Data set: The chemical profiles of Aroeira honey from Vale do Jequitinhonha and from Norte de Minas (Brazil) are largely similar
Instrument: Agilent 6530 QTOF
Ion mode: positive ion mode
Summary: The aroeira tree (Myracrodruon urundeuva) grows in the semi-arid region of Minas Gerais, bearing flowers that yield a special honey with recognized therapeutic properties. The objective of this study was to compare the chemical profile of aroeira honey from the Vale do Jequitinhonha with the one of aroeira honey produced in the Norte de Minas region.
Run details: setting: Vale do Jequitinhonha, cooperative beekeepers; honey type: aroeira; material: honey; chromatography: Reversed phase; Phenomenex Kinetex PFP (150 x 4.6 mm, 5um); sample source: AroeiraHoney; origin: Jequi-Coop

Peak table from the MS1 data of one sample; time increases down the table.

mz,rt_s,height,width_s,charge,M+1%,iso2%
289.124,648,1.1e3,3,-,-,-
365.096,649,1.7e3,3,-,-,-
187.108,649,1.6e3,5,-,-,-
314.173,649,1.3e3,5,-,-,-
170.993,649,1.2e3,7,-,-,-
308.085,649,1.2e3,18,-,-,-
150.088,649,4.4e3,5,-,-,-
145.073,649,1.8e3,11,-,-,-
139.072,649,1.5e3,8,-,-,-
196.093,649,1.3e3,4,-,-,-
144.077,649,1.1e3,14,-,-,-
297.125,649,1.1e3,13,-,-,-
111.078,650,2.9e3,5,-,-,-
177.124,650,2.2e3,4,-,-,-
261.117,650,1.6e3,5,-,-,-
260.085,650,1.2e3,5,-,-,-
163.109,650,2.8e3,5,-,-,-
137.093,650,2.2e3,35,-,-,-
135.113,650,2.1e3,6,-,-,-
271.111,650,2.0e3,8,-,-,-
195.134,650,1.6e3,4,-,-,-
181.119,650,1.5e3,5,-,-,-
309.126,650,1.4e3,16,-,-,-
406.170,650,1.4e3,6,-,-,-
217.106,650,1.3e3,5,-,-,-
159.114,650,1.1e3,4,-,-,-
145.070,651,1.6e3,6,-,-,-
277.097,651,1.5e3,6,-,-,-
347.200,651,2.8e3,17,-,-,-
268.113,651,2.0e3,10,-,-,-
119.082,651,1.8e3,13,-,-,-
331.140,651,1.7e3,5,-,-,-
186.145,651,1.5e3,27,-,-,-
210.120,652,1.1e3,10,-,-,-
365.111,653,3.3e3,5,1,32,-
445.795,653,2.2e3,70,-,-,-
265.099,653,1.8e3,11,-,-,-
407.127,653,1.7e3,6,-,-,-
352.208,653,1.5e3,6,-,-,-
229.132,653,1.5e3,3,-,-,-
109.074,653,1.2e3,5,-,-,-
282.118,653,1.1e3,6,-,-,-
287.142,653,1.1e3,8,-,-,-
439.184,653,2.5e3,6,-,-,-
241.100,653,1.8e3,6,-,-,-
363.107,653,1.1e3,9,-,-,-
275.135,654,2.3e3,4,-,-,-
167.103,654,1.7e3,14,-,-,-
195.098,654,1.3e3,8,-,-,-
126.945,654,1.1e3,6,-,-,-
193.046,655,1.3e3,6,-,-,-
268.063,655,1.2e3,4,-,-,-
134.890,655,1.2e3,20,-,-,-
399.145,655,1.1e3,15,-,-,-
353.300,655,1.1e3,10,-,-,-
200.053,655,2.1e3,4,-,-,-
372.214,655,1.9e3,9,-,-,-
109.061,655,1.6e3,5,-,-,-
504.298,655,1.2e3,5,-,-,-
348.080,655,1.2e3,7,-,-,-
333.151,656,3.5e3,13,-,-,-
253.100,656,2.3e3,6,-,-,-
401.173,656,2.1e3,6,-,-,-
483.176,656,1.5e3,9,-,-,-
149.091,656,1.3e3,9,-,-,-
110.064,656,1.3e3,6,-,-,-
221.046,656,1.2e3,7,-,-,-
327.141,656,3.0e3,4,1,26,-
309.130,656,2.0e3,5,-,-,-
281.067,656,1.5e3,6,-,-,-
549.212,656,1.2e3,24,-,-,-
311.141,656,1.1e3,7,-,-,-
369.149,657,4.9e3,5,1,24,-
281.063,657,1.9e3,6,-,-,-
369.061,657,1.3e3,4,-,-,-
545.174,657,1.2e3,5,-,-,-
355.165,657,1.1e3,3,-,-,-
613.338,657,4.5e3,4,1,39,-
318.163,657,1.9e3,4,-,-,-
391.282,657,1.6e3,37,-,-,-
344.133,657,1.5e3,6,-,-,-
283.109,657,1.5e3,7,-,-,-
245.072,657,1.4e3,5,-,-,-
123.114,657,1.2e3,8,-,-,-
167.031,657,1.2e3,22,-,-,-
175.109,657,1.2e3,5,-,-,-
427.097,658,4.4e3,16,-,-,-
217.044,658,1.9e3,17,-,-,-
233.115,658,1.9e3,4,-,-,-
409.087,658,1.8e3,19,-,-,-
284.124,658,1.7e3,4,-,-,-
293.127,658,1.7e3,6,-,-,-
296.188,658,1.6e3,3,-,-,-
126.965,658,1.3e3,13,-,-,-
265.096,658,1.2e3,8,-,-,-
239.119,658,1.2e3,12,-,-,-
331.101,658,1.2e3,5,-,-,-
161.090,658,1.1e3,5,-,-,-
136.109,658,1.1e3,15,-,-,-
371.031,658,1.1e3,4,-,-,-
177.088,658,1.1e3,7,-,-,-
273.164,658,3.2e3,6,-,-,-
245.112,658,2.9e3,4,-,-,-
163.072,658,1.5e3,3,-,-,-
360.108,658,1.5e3,5,-,-,-
360.174,658,1.4e3,6,-,-,-
197.113,658,1.4e3,7,-,-,-
111.041,658,1.3e3,18,-,-,-
199.108,658,1.1e3,3,-,-,-
377.043,658,1.1e3,5,-,-,-
279.116,658,1.1e3,7,-,-,-
371.165,659,4.9e3,7,-,-,-
280.149,659,1.9e3,4,-,-,-
203.103,659,1.8e3,6,-,-,-
217.114,659,1.4e3,4,-,-,-
147.076,659,1.2e3,5,-,-,-
257.096,659,1.2e3,9,-,-,-
325.101,659,4.0e3,6,-,-,-
256.104,659,2.7e3,3,-,-,-
149.056,659,2.5e3,20,-,-,-
376.081,659,2.2e3,4,-,-,-
234.144,659,1.8e3,6,-,-,-
315.151,659,1.6e3,4,-,-,-
241.064,659,1.5e3,4,-,-,-
205.082,659,1.3e3,5,-,-,-
221.110,659,1.2e3,3,-,-,-
125.093,659,1.1e3,4,-,-,-
295.184,660,4.4e3,4,-,-,-
353.153,660,1.7e3,8,-,-,-
428.101,660,1.3e3,16,-,-,-
110.067,660,1.2e3,10,-,-,-
111.085,660,1.2e3,11,-,-,-
242.147,660,1.1e3,10,-,-,-
141.955,660,1.1e3,29,-,-,-
321.127,660,3.6e3,5,-,-,-
187.083,660,3.1e3,5,-,-,-
365.100,660,2.3e3,8,-,-,-
109.062,660,2.1e3,4,-,-,-
453.340,660,1.5e3,4,-,-,-
147.113,660,1.4e3,7,-,-,-
475.319,660,1.3e3,4,-,-,-
189.125,661,2.0e3,5,-,-,-
159.079,661,1.4e3,34,-,-,-
163.111,661,1.2e3,3,-,-,-
279.156,661,1.5e3,20,-,-,-
207.134,661,1.4e3,5,-,-,-
348.080,661,1.3e3,6,-,-,-
317.114,661,1.2e3,8,-,-,-
372.167,661,1.1e3,9,-,-,-
139.109,662,2.7e3,5,-,-,-
355.170,662,2.3e3,5,1,26,-
149.094,662,1.5e3,8,-,-,-
150.124,662,1.4e3,21,-,-,-
188.069,662,1.3e3,4,-,-,-
281.133,662,2.1e3,9,-,-,-
507.210,662,1.9e3,5,1,40,-
275.116,662,1.4e3,5,-,-,-
408.151,663,2.3e3,5,-,-,-
185.067,663,2.1e3,4,-,-,-
112.953,663,1.4e3,9,-,-,-
678.354,663,1.2e3,4,-,-,-
503.190,663,1.1e3,3,-,-,-
128.948,663,2.2e3,45,-,-,-
247.087,663,1.3e3,3,-,-,-
162.107,663,1.2e3,10,-,-,-
299.107,663,1.1e3,2,-,-,-
227.114,664,5.0e3,5,-,-,-
323.137,664,3.8e3,4,-,-,-
209.106,664,3.2e3,4,-,-,-
333.154,664,2.5e3,5,-,-,-
516.209,664,1.8e3,4,-,-,-
398.138,664,1.8e3,4,-,-,-
228.118,664,1.6e3,4,-,-,-
376.126,664,1.4e3,5,-,-,-
114.088,664,1.4e3,15,-,-,-
409.179,665,1.3e3,7,-,-,-
482.258,665,1.3e3,4,-,-,-
307.110,665,1.1e3,7,-,-,-
345.150,666,4.9e3,6,1,24,-
365.107,666,3.7e3,6,-,-,-
121.061,666,3.6e3,14,-,-,-
387.093,666,3.0e3,5,-,-,-
401.112,666,2.6e3,8,-,-,-
348.120,666,2.2e3,10,-,-,-
162.052,666,1.9e3,11,-,-,-
407.126,666,1.9e3,7,-,-,-
375.189,666,1.7e3,6,-,-,-
263.125,666,1.5e3,4,-,-,-
111.087,666,1.3e3,23,-,-,-
307.106,666,1.2e3,9,-,-,-
291.117,666,1.1e3,5,-,-,-
175.078,666,1.1e3,4,-,-,-
221.087,666,2.5e3,4,-,-,-
541.253,666,2.2e3,5,1,30,-
327.135,666,2.1e3,10,-,-,-
203.075,666,1.8e3,5,-,-,-
325.112,666,1.7e3,10,-,-,-
403.127,666,1.5e3,4,-,-,-
155.102,666,1.2e3,13,-,-,-
363.110,666,1.2e3,7,-,-,-
